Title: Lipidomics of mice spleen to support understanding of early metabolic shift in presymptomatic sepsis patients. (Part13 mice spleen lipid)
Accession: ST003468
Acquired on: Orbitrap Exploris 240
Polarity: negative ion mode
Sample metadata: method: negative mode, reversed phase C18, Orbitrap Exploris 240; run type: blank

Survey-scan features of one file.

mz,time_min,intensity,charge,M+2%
488.828,3.18,4.0e4,-,-
342.825,3.18,3.8e4,-,-
204.980,3.18,3.5e4,-,-
247.983,3.18,3.3e4,-,-
238.875,3.18,3.2e4,-,-
818.066,3.18,3.0e4,-,-
680.757,3.18,3.0e4,-,-
223.899,3.18,2.8e4,-,-
236.929,3.18,2.6e4,-,-
412.192,3.18,2.5e4,-,-
429.047,3.18,2.3e4,-,-
544.184,3.20,3.5e4,-,-
506.133,3.21,3.3e4,-,-
343.910,3.21,2.5e4,-,-
305.216,3.21,2.4e4,-,-
293.179,3.22,3.9e4,-,-
458.129,3.22,2.6e4,-,-
505.138,3.23,5.2e4,-,-
661.997,3.23,2.7e4,-,-
665.137,3.24,4.0e4,-,-
674.033,3.24,3.4e4,-,-
676.030,3.24,3.1e4,-,-
285.853,3.25,5.5e4,-,-
670.028,3.25,3.9e4,1,64
263.772,3.25,2.7e4,-,-
651.104,3.26,4.9e4,1,-
659.999,3.26,3.2e4,-,-
829.135,3.27,2.6e4,-,-
879.215,3.27,2.6e4,-,-
450.844,3.27,2.3e4,-,-
848.059,3.28,3.7e4,-,-
445.085,3.28,2.9e4,-,-
320.875,3.30,2.3e4,-,-
800.143,3.31,2.6e4,-,-
465.247,3.32,2.9e4,-,-
213.870,3.32,2.7e4,-,-
805.195,3.32,2.6e4,-,-
878.216,3.33,2.9e4,-,-
631.818,3.34,2.3e4,-,-
223.848,3.36,2.7e4,-,-
622.856,3.37,2.7e4,-,-
315.075,3.37,2.6e4,-,-
411.881,3.37,2.3e4,-,-
284.899,3.37,2.3e4,-,-
681.943,3.38,4.1e4,1,-
258.916,3.38,2.6e4,-,-
679.945,3.40,3.7e4,1,-
710.032,3.40,2.6e4,-,-
224.028,3.42,3.9e4,-,-
541.839,3.44,2.8e4,-,-
367.906,3.44,2.3e4,-,-
523.197,3.44,2.3e4,-,-
354.913,3.45,2.6e4,-,-
712.775,3.45,2.5e4,-,-
517.112,3.46,2.8e4,-,-
309.895,3.46,2.7e4,-,-
774.808,3.46,2.4e4,-,-
588.820,3.47,2.6e4,-,-
393.171,3.48,2.7e4,-,-
686.772,3.49,2.5e4,-,-
379.936,3.52,2.4e4,-,-
306.919,3.53,2.5e4,-,-
495.108,3.54,4.0e4,-,-
513.169,3.54,3.5e4,-,-
299.905,3.54,3.2e4,-,-
316.948,3.55,3.1e4,-,-
564.148,3.56,2.6e4,-,-
515.115,3.57,2.8e4,-,-
755.760,3.57,2.5e4,-,-
608.193,3.58,3.0e4,-,-
234.912,3.58,2.6e4,-,-
490.112,3.59,2.4e4,-,-
634.821,3.60,2.8e4,-,-
573.790,3.60,2.4e4,-,-
660.000,3.62,2.6e4,-,-
877.215,3.62,2.6e4,-,-
280.941,3.62,2.5e4,-,-
436.817,3.63,2.6e4,-,-
384.875,3.64,3.1e4,-,-
576.175,3.66,2.4e4,-,-
318.852,3.66,2.4e4,-,-
395.908,3.67,2.9e4,-,-
447.106,3.68,2.3e4,-,-
223.848,3.69,2.8e4,-,-
362.941,3.69,2.8e4,-,-
626.253,3.69,2.6e4,-,-
768.791,3.71,3.3e4,-,-
381.859,3.71,2.7e4,-,-
725.122,3.71,2.6e4,-,-
201.822,3.72,2.7e4,-,-
322.873,3.72,2.3e4,-,-
241.882,3.73,2.8e4,-,-
520.832,3.73,2.6e4,-,-
634.761,3.73,2.3e4,-,-
806.042,3.74,4.2e4,-,-
585.981,3.74,2.7e4,-,-
631.818,3.74,2.7e4,-,-
250.847,3.74,2.4e4,-,-
240.059,3.75,3.7e4,-,-
868.050,3.75,2.6e4,-,-
